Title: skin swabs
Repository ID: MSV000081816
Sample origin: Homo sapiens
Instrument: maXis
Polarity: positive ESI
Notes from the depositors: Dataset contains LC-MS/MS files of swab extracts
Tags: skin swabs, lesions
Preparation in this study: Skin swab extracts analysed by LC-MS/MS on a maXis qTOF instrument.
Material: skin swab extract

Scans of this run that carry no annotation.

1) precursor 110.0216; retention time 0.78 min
[
• 110.019(35)
• 99.075(6)
• 98.512(100)
• 97.515(22)
• 90.525(20)
• 90.503(21)
• 89.443(18)
• 88.512(24)
]

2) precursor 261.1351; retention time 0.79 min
[
• 261.132(100)
• 245.124(8)
• 219.932(11)
• 197.128(12)
• 130.050(9)
• 103.058(10)
]

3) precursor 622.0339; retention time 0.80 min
[
• 622.029(100)
• 614.127(3)
• 558.014(6)
• 540.119(3)
• 540.006(6)
• 492.934(3)
• 477.999(3)
• 475.994(4)
• 413.978(3)
• 393.967(11)
• 353.958(3)
• 351.956(4)
• 331.945(3)
• 329.958(3)
• 312.933(3)
• 310.991(3)
• 292.923(3)
• 291.937(3)
• 290.926(4)
• 269.944(3)
• 267.937(4)
• 249.902(3)
]

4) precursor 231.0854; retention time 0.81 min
[
• 231.087(100)
• 190.959(13)
• 142.094(13)
]

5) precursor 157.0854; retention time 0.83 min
[
• 157.087(100)
• 139.963(9)
• 112.082(23)
• 85.276(4)
]

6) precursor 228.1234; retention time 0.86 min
[
• 228.122(100)
• 221.133(5)
• 213.123(25)
• 210.126(17)
• 193.107(19)
• 192.096(21)
• 187.044(5)
• 186.958(24)
• 163.943(23)
• 149.915(9)
• 139.965(23)
]

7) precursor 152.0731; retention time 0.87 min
[
• 152.071(100)
• 134.927(11)
• 110.062(38)
]

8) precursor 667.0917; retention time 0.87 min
[
• 636.711(3)
• 628.971(6)
• 624.072(5)
• 623.056(12)
• 623.018(17)
• 622.123(3)
• 622.030(100)
• 621.956(5)
• 563.986(3)
• 540.009(4)
• 521.958(4)
• 477.992(5)
• 434.260(4)
• 413.967(4)
• 394.905(4)
• 391.972(3)
• 378.932(4)
• 334.966(5)
• 331.949(4)
• 311.946(3)
• 289.942(5)
• 204.970(8)
]

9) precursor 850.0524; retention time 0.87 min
[
• 809.005(23)
• 808.003(100)
• 807.907(8)
• 720.633(10)
• 710.791(8)
• 682.054(10)
• 676.967(7)
• 675.967(9)
• 655.992(7)
• 584.959(7)
• 583.971(7)
• 563.961(11)
• 544.970(7)
• 520.941(6)
• 520.863(7)
• 431.946(9)
• 426.941(8)
• 353.130(10)
• 324.825(8)
• 319.934(9)
• 299.925(6)
• 195.115(11)
]

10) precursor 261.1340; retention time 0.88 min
[
• 261.132(100)
• 244.028(23)
• 206.928(33)
• 197.925(15)
• 180.897(27)
• 162.929(33)
]

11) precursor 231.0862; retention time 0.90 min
[
• 212.174(65)
• 188.911(84)
• 171.115(82)
• 159.946(14)
• 156.978(72)
• 154.148(19)
• 141.170(85)
• 130.012(68)
• 100.967(100)
]

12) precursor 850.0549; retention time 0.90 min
[
• 850.051(44)
• 810.025(16)
• 808.990(41)
• 808.007(100)
• 779.859(13)
• 675.984(38)
• 633.390(15)
• 543.809(14)
• 530.807(17)
• 490.836(15)
• 451.951(25)
• 431.941(12)
• 410.921(13)
• 380.925(12)
• 349.945(17)
• 339.954(13)
• 336.835(19)
• 299.925(14)
• 272.967(21)
• 228.122(17)
• 227.931(17)
• 226.067(14)
]

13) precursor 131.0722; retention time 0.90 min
[
• 113.965(100)
]

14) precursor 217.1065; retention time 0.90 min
[
• 217.105(100)
• 200.075(13)
• 194.949(18)
• 174.956(9)
• 167.195(5)
• 154.022(12)
• 147.993(19)
• 145.885(4)
• 133.940(14)
• 118.088(14)
]

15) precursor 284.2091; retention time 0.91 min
[
• 284.210(47)
• 268.104(14)
• 262.995(23)
• 252.286(5)
• 249.272(15)
• 247.237(16)
• 239.157(100)
• 183.112(25)
• 160.058(30)
• 99.116(18)
]

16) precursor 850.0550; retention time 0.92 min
[
• 850.045(32)
• 809.031(25)
• 808.984(15)
• 808.408(2)
• 808.007(100)
• 690.714(3)
• 676.996(18)
• 675.975(8)
• 652.783(11)
• 644.002(9)
• 590.986(3)
• 563.969(23)
• 543.959(10)
• 478.835(8)
• 466.766(7)
• 436.933(11)
• 431.946(9)
• 420.784(11)
• 379.031(8)
• 228.117(8)
]

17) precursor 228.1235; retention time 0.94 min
[
• 228.122(100)
• 219.008(4)
• 211.100(15)
• 205.962(17)
• 172.898(16)
• 145.933(28)
• 129.973(13)
• 115.088(19)
]

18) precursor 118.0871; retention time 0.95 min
[
• 118.121(12)
• 118.087(100)
• 118.065(8)
]

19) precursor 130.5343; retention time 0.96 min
[
• 113.978(8)
• 111.969(49)
• 95.048(100)
]

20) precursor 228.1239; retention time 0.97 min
[
• 212.173(23)
• 209.983(30)
• 204.958(53)
• 195.985(47)
• 188.955(8)
• 187.038(9)
• 186.962(58)
• 184.972(30)
• 182.981(65)
• 163.963(39)
• 163.102(55)
• 145.929(100)
• 99.114(52)
]

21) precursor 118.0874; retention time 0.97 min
[
• 118.088(100)
• 90.948(15)
]

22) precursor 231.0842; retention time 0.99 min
[
• 231.084(100)
• 213.920(8)
• 208.900(7)
• 186.112(12)
• 158.961(6)
• 86.099(15)
]

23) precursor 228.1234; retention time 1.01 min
[
• 228.120(100)
• 211.939(15)
• 193.049(14)
• 187.953(16)
• 186.955(18)
• 185.919(19)
• 184.118(19)
• 183.049(16)
• 183.004(23)
• 182.078(16)
• 181.942(24)
• 179.925(14)
• 163.956(17)
• 159.970(14)
• 145.931(13)
• 143.976(14)
• 128.954(17)
• 125.134(19)
• 118.091(27)
• 115.087(14)
• 115.039(17)
• 84.047(33)
]

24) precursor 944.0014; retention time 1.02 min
[
• 848.081(65)
• 813.208(100)
• 692.688(71)
• 655.055(66)
• 644.032(20)
• 641.867(43)
• 633.907(69)
• 615.819(82)
• 556.969(68)
• 542.650(54)
• 396.957(69)
• 389.915(32)
]

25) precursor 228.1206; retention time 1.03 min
[
• 223.989(21)
• 211.937(5)
• 211.111(44)
• 210.108(43)
• 208.971(63)
• 186.955(100)
• 184.986(35)
• 181.947(35)
• 163.972(29)
• 145.926(29)
• 141.962(33)
• 140.959(46)
• 118.083(32)
• 113.962(37)
]

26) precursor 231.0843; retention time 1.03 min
[
• 231.086(100)
• 229.171(9)
• 214.160(5)
• 183.113(24)
• 129.103(28)
• 85.100(18)
]

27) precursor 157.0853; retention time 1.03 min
[
• 157.085(100)
• 111.084(41)
• 95.975(50)
]

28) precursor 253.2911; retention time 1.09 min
[
• 235.151(63)
• 232.028(13)
• 231.069(100)
• 224.123(24)
• 208.147(63)
• 195.044(62)
• 143.057(20)
]

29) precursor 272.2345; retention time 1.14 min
[
• 267.944(13)
• 229.794(4)
• 228.179(18)
• 227.175(100)
• 212.157(10)
• 209.167(18)
]

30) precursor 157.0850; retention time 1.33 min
[
• 157.082(100)
• 139.966(14)
• 113.984(24)
• 95.978(16)
]

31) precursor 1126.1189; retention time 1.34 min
[
• 1000.862(10)
• 943.968(9)
• 924.029(3)
• 923.007(23)
• 921.994(22)
• 864.536(6)
• 821.715(5)
• 752.576(6)
• 728.666(6)
• 705.749(9)
• 610.600(11)
• 528.915(15)
• 429.221(3)
• 325.103(14)
• 246.127(11)
• 206.101(27)
• 205.099(100)
• 188.073(47)
]

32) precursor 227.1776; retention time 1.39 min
[
• 211.104(61)
• 209.163(69)
• 186.955(100)
• 183.109(21)
• 181.948(46)
• 181.923(37)
• 138.091(38)
]

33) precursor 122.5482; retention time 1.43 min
[
• 108.537(30)
• 90.525(19)
• 88.026(19)
• 81.522(100)
• 79.020(33)
]

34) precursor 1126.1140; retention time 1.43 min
[
• 1086.043(8)
• 1016.713(4)
• 936.563(5)
• 924.004(7)
• 923.013(12)
• 922.010(32)
• 890.765(6)
• 840.787(7)
• 772.829(9)
• 769.956(8)
• 684.894(7)
• 677.967(3)
• 618.908(8)
• 612.139(7)
• 574.809(8)
• 534.580(10)
• 207.181(3)
• 207.099(15)
• 205.097(100)
• 188.072(20)
• 118.047(13)
]

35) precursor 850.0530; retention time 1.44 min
[
• 850.044(62)
• 808.998(57)
• 808.215(16)
• 807.995(100)
• 806.499(18)
• 695.974(12)
• 682.774(12)
• 675.988(36)
• 655.979(18)
• 620.074(16)
• 516.971(15)
• 447.959(15)
• 436.850(17)
• 432.933(15)
• 431.952(13)
• 410.994(21)
• 364.995(13)
• 339.938(20)
• 319.926(20)
• 248.918(12)
• 247.933(13)
• 205.091(16)
]

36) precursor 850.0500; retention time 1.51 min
[
• 850.051(47)
• 809.158(14)
• 809.003(28)
• 808.060(13)
• 808.004(100)
• 756.402(15)
• 696.027(7)
• 695.019(18)
• 675.962(23)
• 583.989(9)
• 523.942(16)
• 411.948(7)
• 359.016(11)
• 338.927(11)
• 328.964(8)
• 324.766(9)
• 319.932(10)
• 317.937(9)
• 300.834(10)
• 253.955(16)
• 239.091(9)
• 232.929(14)
]

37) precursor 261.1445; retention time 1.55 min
[
• 215.097(28)
• 165.954(64)
• 164.920(78)
• 159.091(59)
• 132.103(100)
]

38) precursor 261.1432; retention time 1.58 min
[
• 238.987(60)
• 198.115(61)
• 187.006(94)
• 170.120(68)
• 159.091(81)
• 134.018(69)
• 132.098(100)
• 119.093(100)
]

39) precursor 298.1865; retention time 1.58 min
[
• 278.121(34)
• 258.249(48)
• 257.241(100)
• 253.129(4)
• 253.097(34)
• 244.948(24)
• 184.001(5)
• 177.228(14)
• 141.127(27)
• 128.070(39)
]

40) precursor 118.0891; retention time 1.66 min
[
• 118.087(100)
• 100.115(18)
]

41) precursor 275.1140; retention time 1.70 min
[
• 259.116(52)
• 257.251(76)
• 257.088(100)
• 250.935(77)
• 239.198(87)
• 217.075(49)
• 211.933(100)
• 210.052(86)
• 110.067(81)
]

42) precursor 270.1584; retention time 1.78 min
[
• 255.231(16)
• 254.133(36)
• 253.129(100)
• 239.153(6)
• 227.186(21)
• 207.117(18)
• 194.948(13)
• 179.945(9)
• 128.944(18)
• 122.101(10)
]

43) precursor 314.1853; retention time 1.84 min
[
• 299.163(41)
• 298.184(22)
• 298.155(20)
• 297.153(100)
• 297.120(12)
• 294.196(12)
• 279.148(13)
• 269.158(16)
• 266.136(18)
• 255.888(20)
• 240.127(27)
• 177.117(30)
• 159.966(14)
• 149.059(42)
• 144.981(27)
• 123.976(15)
• 104.074(5)
• 103.041(45)
• 102.059(24)
• 99.122(29)
]

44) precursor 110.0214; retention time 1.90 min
[
• 110.021(100)
• 98.512(92)
• 90.520(4)
• 89.509(31)
• 78.002(41)
]

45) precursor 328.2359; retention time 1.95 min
[
• 328.232(26)
• 326.378(5)
• 313.185(7)
• 310.186(9)
• 286.021(7)
• 285.277(16)
• 284.188(20)
• 283.222(9)
• 283.174(100)
• 280.897(6)
• 248.116(6)
• 247.119(5)
• 221.143(10)
• 160.971(9)
• 143.113(9)
]

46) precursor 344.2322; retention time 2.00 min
[
• 344.228(100)
• 327.226(23)
• 326.223(10)
• 326.016(30)
• 296.022(13)
• 264.157(23)
• 263.154(45)
• 263.044(21)
• 217.153(23)
• 213.086(21)
• 177.117(15)
• 175.114(15)
• 175.094(24)
• 114.063(28)
• 87.046(26)
• 82.028(20)
]

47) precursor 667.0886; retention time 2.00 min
[
• 624.072(3)
• 624.017(5)
• 623.031(10)
• 622.029(100)
• 621.964(3)
• 558.042(5)
• 543.911(3)
• 540.005(10)
• 488.921(3)
• 485.015(3)
• 477.980(3)
• 475.992(4)
• 457.971(4)
• 421.068(3)
• 413.977(7)
• 393.967(3)
• 288.929(4)
• 254.934(5)
• 232.936(3)
• 229.104(3)
• 228.970(3)
• 175.145(3)
]

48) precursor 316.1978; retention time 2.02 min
[
• 314.102(9)
• 301.239(9)
• 299.163(23)
• 298.170(13)
• 297.153(18)
• 294.993(7)
• 291.781(8)
• 281.168(10)
• 279.143(10)
• 273.276(10)
• 264.154(14)
• 263.146(100)
• 235.172(7)
• 216.118(13)
• 207.058(10)
• 194.858(8)
• 175.097(26)
• 163.095(11)
• 133.088(10)
• 131.069(25)
• 103.038(12)
• 87.046(22)
]

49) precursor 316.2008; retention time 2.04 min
[
• 299.156(49)
• 298.160(44)
• 297.159(24)
• 283.166(34)
• 282.103(20)
• 281.149(18)
• 279.136(22)
• 271.202(20)
• 264.160(43)
• 264.076(23)
• 263.243(23)
• 263.147(100)
• 216.125(39)
• 177.085(18)
• 176.092(23)
• 175.096(66)
• 168.039(20)
• 159.107(16)
• 157.081(18)
• 103.075(32)
• 103.044(19)
• 87.046(76)
]

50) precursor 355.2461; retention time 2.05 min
[
• 344.893(15)
• 336.226(17)
• 335.192(13)
• 327.242(15)
• 311.186(25)
• 310.183(100)
• 309.232(17)
• 293.217(11)
• 293.184(13)
• 292.171(9)
• 286.169(16)
• 282.187(19)
• 248.985(13)
• 248.149(14)
• 246.862(12)
• 236.103(12)
• 205.124(30)
• 204.125(89)
• 176.127(20)
• 161.098(11)
• 160.097(15)
• 101.117(18)
]

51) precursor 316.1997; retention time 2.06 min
[
• 314.137(20)
• 299.158(10)
• 298.152(8)
• 297.968(13)
• 297.155(49)
• 288.136(10)
• 281.150(31)
• 269.072(16)
• 268.127(11)
• 264.150(67)
• 263.152(100)
• 263.089(17)
• 240.085(12)
• 230.017(3)
• 219.136(14)
• 216.118(12)
• 211.009(13)
• 195.123(10)
• 131.070(21)
• 89.063(18)
• 87.044(15)
]

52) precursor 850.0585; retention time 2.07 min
[
• 850.048(28)
• 812.057(7)
• 808.001(100)
• 800.383(7)
• 763.084(7)
• 754.299(10)
• 675.962(17)
• 611.289(12)
• 606.207(8)
• 583.008(7)
• 570.005(12)
• 555.086(10)
• 471.966(8)
• 445.095(9)
• 444.833(12)
• 432.933(8)
• 325.114(7)
• 324.932(16)
• 298.003(9)
• 248.890(10)
• 247.936(8)
• 231.915(14)
]

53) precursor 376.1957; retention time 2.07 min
[
• 376.196(100)
• 374.173(8)
• 357.215(15)
• 356.885(8)
• 353.204(9)
• 345.283(3)
• 343.183(5)
• 333.089(11)
• 332.171(12)
• 315.901(2)
• 313.125(9)
• 304.188(11)
• 273.186(5)
• 231.083(6)
• 228.167(6)
• 227.086(8)
• 215.109(13)
• 205.113(8)
• 157.128(4)
]

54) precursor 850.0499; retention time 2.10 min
[
• 850.052(59)
• 809.895(14)
• 808.991(14)
• 807.998(100)
• 776.064(13)
• 769.414(13)
• 743.389(15)
• 737.879(12)
• 736.657(10)
• 712.651(12)
• 708.870(14)
• 694.001(16)
• 655.970(9)
• 649.897(15)
• 563.969(19)
• 513.627(9)
• 441.993(14)
• 427.678(16)
• 370.920(9)
• 361.171(16)
• 349.122(13)
• 221.097(19)
]

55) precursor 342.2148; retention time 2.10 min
[
• 342.213(69)
• 339.226(4)
• 310.191(7)
• 308.159(7)
• 307.106(13)
• 305.883(7)
• 299.177(8)
• 298.152(9)
• 297.153(100)
• 267.900(7)
• 263.146(10)
• 250.180(5)
• 245.057(9)
• 207.126(13)
• 191.090(3)
• 181.101(7)
• 175.097(8)
• 145.056(7)
• 132.103(5)
• 103.059(11)
]

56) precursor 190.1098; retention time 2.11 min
[
• 190.109(42)
• 172.978(6)
• 172.942(12)
• 172.134(9)
• 172.101(22)
• 172.045(11)
• 159.110(8)
• 144.102(100)
]

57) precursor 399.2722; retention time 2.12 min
[
• 397.208(22)
• 380.008(35)
• 379.206(42)
• 356.253(29)
• 355.215(70)
• 354.734(9)
• 354.211(100)
• 352.245(33)
• 337.200(23)
• 334.136(14)
• 326.213(19)
• 315.956(4)
• 308.196(7)
• 292.173(22)
• 248.137(15)
• 231.098(31)
• 160.095(44)
• 156.076(20)
• 116.081(28)
]

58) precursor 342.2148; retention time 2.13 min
[
• 342.214(100)
• 326.016(26)
• 306.173(17)
• 303.261(19)
• 298.162(15)
• 297.155(98)
• 294.922(15)
• 291.145(8)
• 290.109(17)
• 289.293(16)
• 281.081(15)
• 279.147(15)
• 244.212(12)
• 239.150(24)
• 223.080(16)
• 219.120(9)
• 163.076(20)
• 146.082(29)
• 145.099(15)
• 131.082(20)
• 121.089(19)
• 103.039(21)
]

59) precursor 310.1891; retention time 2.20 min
[
• 310.187(100)
• 283.181(6)
• 282.193(17)
• 267.143(12)
• 258.041(5)
• 255.139(11)
• 249.159(6)
• 239.202(11)
• 238.891(10)
• 209.150(9)
• 197.223(9)
• 191.092(12)
• 187.095(8)
• 177.114(11)
• 171.119(10)
• 171.098(14)
• 99.118(11)
• 89.063(9)
]

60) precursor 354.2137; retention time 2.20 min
[
• 338.214(2)
• 327.220(11)
• 326.219(7)
• 321.231(4)
• 321.098(4)
• 312.381(4)
• 311.185(21)
• 311.130(12)
• 310.187(100)
• 292.171(16)
• 282.189(8)
• 279.020(6)
• 260.107(7)
• 249.161(13)
• 248.149(16)
• 209.094(8)
• 176.132(7)
• 171.107(12)
• 164.918(7)
• 160.095(10)
• 116.072(19)
• 97.040(8)
]
